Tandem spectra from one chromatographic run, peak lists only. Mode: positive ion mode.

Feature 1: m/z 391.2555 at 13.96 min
149.0230 -> 100; 167.0336 -> 13
279.1590 -> 8

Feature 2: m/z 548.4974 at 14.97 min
88.1131 -> 4; 102.1281 -> 4
107.0498 -> 15; 149.0597 -> 35
163.1118 -> 5; 167.0690 -> 20
205.1239 -> 3; 317.1038 -> 3
419.3520 -> 78; 475.4135 -> 100
489.2531 -> 6; 531.4788 -> 12
548.5039 -> 98

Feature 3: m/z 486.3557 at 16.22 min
59.0625 -> 3; 88.1135 -> 36
100.1141 -> 2; 102.1281 -> 4
105.0310 -> 1; 269.1038 -> 3
354.0834 -> 2; 399.2495 -> 7
486.3556 -> 100

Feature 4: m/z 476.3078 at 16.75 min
84.0808 -> 1; 86.0978 -> 5
88.1136 -> 7; 89.0617 -> 3
100.1148 -> 3; 133.0852 -> 6
177.1131 -> 3; 252.0509 -> 1
265.1677 -> 1; 310.1561 -> 3
363.1792 -> 2; 364.1732 -> 3
371.9735 -> 1; 393.2179 -> 12
393.2598 -> 1; 415.9727 -> 2
420.2357 -> 3; 441.2897 -> 2
441.3315 -> 3; 459.2780 -> 28
476.3061 -> 100

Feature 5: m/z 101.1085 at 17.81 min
54.0447 -> 1; 55.0571 -> 12
56.0603 -> 20; 59.0630 -> 26
60.0491 -> 1; 83.0867 -> 2
84.0903 -> 27; 101.1100 -> 100

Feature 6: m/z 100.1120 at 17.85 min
53.0420 -> 4; 55.0581 -> 100
83.0875 -> 73; 100.1137 -> 66

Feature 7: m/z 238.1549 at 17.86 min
84.0813 -> 16; 88.0781 -> 4
88.1134 -> 100; 89.1185 -> 6
95.0278 -> 4; 109.0377 -> 3
112.0492 -> 4; 136.9201 -> 5
137.0344 -> 3; 137.0626 -> 6
151.0854 -> 3; 154.0605 -> 4
154.0939 -> 7; 155.0827 -> 7
179.0822 -> 3; 196.1068 -> 14
196.1436 -> 23; 221.1427 -> 5
221.1575 -> 3; 238.1529 -> 81

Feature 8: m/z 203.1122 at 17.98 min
82.9995 -> 76; 84.9609 -> 7
98.0933 -> 10; 101.0095 -> 100
111.0040 -> 6; 128.9580 -> 12
143.0220 -> 10; 143.0577 -> 73
173.1051 -> 16; 186.1255 -> 6
203.1135 -> 34

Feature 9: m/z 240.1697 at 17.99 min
58.0671 -> 5; 84.0834 -> 14
85.0428 -> 54; 89.0603 -> 3
127.0866 -> 100; 138.0682 -> 4
142.1225 -> 4; 149.0239 -> 19
155.1160 -> 9; 156.0580 -> 3
157.1285 -> 6; 171.0775 -> 5
171.1443 -> 3; 180.0726 -> 3
180.9771 -> 3; 195.1268 -> 7
198.0895 -> 14; 198.1243 -> 25
198.1609 -> 4; 240.1670 -> 59

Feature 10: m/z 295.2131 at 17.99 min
84.0825 -> 18; 88.1171 -> 6
100.1176 -> 5; 127.0892 -> 19
141.1106 -> 7; 152.0469 -> 7
168.1085 -> 6; 194.0913 -> 18
196.1149 -> 6; 199.0311 -> 6
201.0493 -> 12; 204.1119 -> 8
211.0816 -> 7; 211.1193 -> 9
212.1031 -> 12; 212.1396 -> 22
212.1759 -> 7; 235.1734 -> 10
236.1312 -> 7; 253.1233 -> 7
253.1671 -> 23; 295.2127 -> 100

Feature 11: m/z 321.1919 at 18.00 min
84.0842 -> 27; 98.9780 -> 19
100.1144 -> 21; 154.0633 -> 9
154.0957 -> 11; 172.9414 -> 13
178.0970 -> 8; 178.1122 -> 17
196.1031 -> 13; 196.1490 -> 7
200.9715 -> 100; 204.9343 -> 7
218.9844 -> 11; 237.0946 -> 8
238.1225 -> 18; 238.1538 -> 59
260.9315 -> 8; 260.9626 -> 21
261.0293 -> 36; 262.1550 -> 18
279.1429 -> 9; 279.2183 -> 17

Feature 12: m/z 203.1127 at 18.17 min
82.9995 -> 94; 101.0092 -> 70
101.9502 -> 3; 111.0058 -> 5
120.9425 -> 5; 143.0187 -> 15
143.0299 -> 5; 143.0547 -> 100
143.0788 -> 6; 161.0362 -> 5
161.0681 -> 4; 162.0340 -> 6
185.0900 -> 4; 188.1350 -> 5
203.1137 -> 33

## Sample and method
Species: Homo sapiens
Study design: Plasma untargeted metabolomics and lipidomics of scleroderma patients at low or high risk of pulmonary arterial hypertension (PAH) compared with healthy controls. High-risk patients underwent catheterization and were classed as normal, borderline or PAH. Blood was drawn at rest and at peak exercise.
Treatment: peak exercise
Material: plasma
Clinical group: healthy control
Method: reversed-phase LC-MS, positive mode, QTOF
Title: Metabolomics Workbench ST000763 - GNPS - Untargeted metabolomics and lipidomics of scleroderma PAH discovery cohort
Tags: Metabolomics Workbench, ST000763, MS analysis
